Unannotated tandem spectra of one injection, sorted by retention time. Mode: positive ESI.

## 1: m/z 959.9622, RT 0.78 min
- +++ (> 30 %): 959.976
- ++ (5–30 %): 281.299, 565.955, 957.750, 957.938, 957.983
- + (≤ 5 %): 230.115, 230.920, 321.934, 339.947, 357.901, 383.954, 447.924, 465.938, 581.950, 732.920, 792.493, 796.195, 825.967, 826.022, 922.015, 927.704

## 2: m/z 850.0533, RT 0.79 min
- +++ (> 30 %): 808.010, 850.056
- ++ (5–30 %): 228.907, 288.001, 319.932, 451.928, 543.967, 655.971, 675.989, 809.020
- + (≤ 5 %): 234.943, 246.911, 247.928, 320.915, 339.921, 388.983, 431.946, 449.966, 451.958, 563.990, 808.892, 810.002

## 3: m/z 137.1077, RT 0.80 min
- +++ (> 30 %): 137.108
- ++ (5–30 %): 90.946
- + (≤ 5 %): 130.966

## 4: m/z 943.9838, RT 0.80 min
- +++ (> 30 %): 943.995
- ++ (5–30 %): 320.916, 355.923, 565.955, 774.492, 810.971

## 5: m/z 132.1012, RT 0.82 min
- +++ (> 30 %): 86.096

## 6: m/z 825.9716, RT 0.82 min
- +++ (> 30 %): 693.948, 825.970
- ++ (5–30 %): 183.138, 248.921, 263.908, 296.882, 319.938, 337.896, 355.893, 431.899, 449.875, 517.901, 563.942, 581.767, 581.940, 583.943, 584.917, 629.986, 640.912, 694.924, 783.863, 823.035

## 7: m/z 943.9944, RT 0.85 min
- +++ (> 30 %): 943.994
- ++ (5–30 %): 185.081, 268.868, 306.852, 354.894, 461.078, 461.935, 469.816, 498.786, 538.847, 545.890, 550.800, 565.960, 625.914, 678.101, 789.966, 790.949
- + (≤ 5 %): 694.759

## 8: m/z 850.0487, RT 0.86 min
- +++ (> 30 %): 808.000, 850.044
- ++ (5–30 %): 175.983, 245.936, 248.912, 431.960, 675.967, 807.878, 809.006, 810.018
- + (≤ 5 %): 228.914, 299.916, 370.981, 383.938, 391.934, 411.935, 543.891, 543.957, 676.984, 807.829, 808.903, 809.962

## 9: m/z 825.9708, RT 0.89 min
- +++ (> 30 %): 825.975
- ++ (5–30 %): 229.915, 245.890, 304.901, 313.887, 337.834, 337.871, 337.901, 357.917, 449.888, 470.922, 500.713, 539.910, 577.942, 581.956, 693.900, 693.939, 695.912, 695.955, 783.955, 790.039, 823.023

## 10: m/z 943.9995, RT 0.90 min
- +++ (> 30 %): 944.005
- ++ (5–30 %): 194.891, 211.149, 219.108, 238.121, 251.079, 260.115, 402.981, 424.484, 427.232, 451.940, 536.165, 537.012, 552.931, 579.469, 657.981, 902.989

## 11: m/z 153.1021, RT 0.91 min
- +++ (> 30 %): 153.104
- ++ (5–30 %): 118.919, 124.986, 135.086, 136.096

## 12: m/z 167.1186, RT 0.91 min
- +++ (> 30 %): 167.120
- ++ (5–30 %): 84.961, 106.021, 120.082, 137.109, 139.088, 139.123, 141.105, 149.106

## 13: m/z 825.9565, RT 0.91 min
- +++ (> 30 %): 261.910, 263.903, 266.867, 284.900, 319.924, 320.910, 333.937, 338.910, 357.907, 358.884, 451.903, 453.913, 460.925, 467.889, 469.910, 581.941, 583.929, 675.980, 693.912, 693.962, 694.951, 823.044

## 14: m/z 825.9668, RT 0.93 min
- +++ (> 30 %): 825.969
- ++ (5–30 %): 201.127, 228.912, 245.933, 263.898, 265.883, 266.853, 355.914, 357.905, 388.953, 417.916, 429.900, 547.967, 581.928, 582.934, 583.882, 684.921, 693.890, 693.955, 694.710, 822.997, 823.027

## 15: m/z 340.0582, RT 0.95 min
- +++ (> 30 %): 142.948, 190.077, 197.041, 236.064, 272.869, 288.060, 289.106, 315.073, 316.059, 321.078
- ++ (5–30 %): 304.105

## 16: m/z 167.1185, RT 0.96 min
- +++ (> 30 %): 84.959, 167.121
- ++ (5–30 %): 120.085, 163.999

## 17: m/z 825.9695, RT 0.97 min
- +++ (> 30 %): 825.972
- ++ (5–30 %): 207.104, 233.112, 245.890, 247.887, 248.913, 261.814, 265.892, 266.866, 267.930, 268.879, 284.895, 323.142, 337.892, 402.833, 424.682, 525.183, 563.899, 581.930, 601.939, 822.014, 823.030

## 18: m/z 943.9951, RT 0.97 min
- +++ (> 30 %): 944.003
- ++ (5–30 %): 163.050, 167.111, 258.943, 377.898, 393.190, 412.861, 426.481, 429.178, 429.881, 447.188, 450.082, 501.104, 565.067, 566.910, 640.917, 658.957, 698.458, 716.739, 768.183, 770.635, 903.704

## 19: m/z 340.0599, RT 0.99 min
- +++ (> 30 %): 340.056
- ++ (5–30 %): 197.038, 258.026, 264.829, 271.072, 319.127, 326.006, 331.211, 338.038
- + (≤ 5 %): 316.053

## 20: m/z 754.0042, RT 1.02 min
- +++ (> 30 %): 711.951
- ++ (5–30 %): 226.983, 228.921, 233.119, 246.861, 253.936, 261.902, 264.889, 329.980, 375.920, 385.961, 405.906, 427.912, 447.936, 579.861, 598.918, 617.757, 711.742, 712.942, 713.865, 713.938, 749.975

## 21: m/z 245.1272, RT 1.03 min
- +++ (> 30 %): 245.128
- ++ (5–30 %): 185.083, 193.118, 200.098, 200.121, 211.132, 234.934

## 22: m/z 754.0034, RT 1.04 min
- +++ (> 30 %): 711.958, 713.958
- ++ (5–30 %): 208.963, 225.932, 233.123, 243.891, 248.921, 252.933, 261.909, 284.894, 299.924, 319.938, 327.005, 347.921, 347.983, 445.925, 539.960, 557.062, 579.943, 711.817, 712.965, 713.886

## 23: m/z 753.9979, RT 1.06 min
- +++ (> 30 %): 711.962, 753.992
- ++ (5–30 %): 228.929, 241.907, 246.928, 274.931, 299.924, 312.906, 358.876, 375.912, 379.962, 381.925, 432.941, 448.917, 579.928, 683.007, 708.014, 711.885, 712.989, 713.878, 713.966, 714.956

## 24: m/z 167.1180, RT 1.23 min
- +++ (> 30 %): 167.115
- ++ (5–30 %): 120.083, 125.984, 139.074, 139.121, 140.105, 143.976, 162.001
- + (≤ 5 %): 84.960, 152.134

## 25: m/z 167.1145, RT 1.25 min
- +++ (> 30 %): 167.118
- ++ (5–30 %): 108.041, 120.075, 124.085, 138.993, 139.091, 143.997, 149.960, 162.009

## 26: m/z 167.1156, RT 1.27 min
- +++ (> 30 %): 167.116
- ++ (5–30 %): 105.032, 123.077, 143.998, 161.968, 162.006
- + (≤ 5 %): 98.948

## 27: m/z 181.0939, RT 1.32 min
- +++ (> 30 %): 113.974, 120.073, 123.082, 137.064, 141.962, 158.972, 165.088, 177.951
- ++ (5–30 %): 159.968, 163.085

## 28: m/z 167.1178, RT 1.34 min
- +++ (> 30 %): 124.095, 125.970, 140.009, 140.123, 143.991, 151.095, 162.004

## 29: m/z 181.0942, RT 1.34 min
- +++ (> 30 %): 131.978, 159.963, 181.092
- ++ (5–30 %): 108.048, 141.954, 152.069, 154.087, 163.083

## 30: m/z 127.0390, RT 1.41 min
- +++ (> 30 %): 127.038
- ++ (5–30 %): 84.959, 85.067, 86.100, 95.046, 114.098

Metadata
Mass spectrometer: maXis
Run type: blank
Data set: Staphylococcus healthy skin isolates
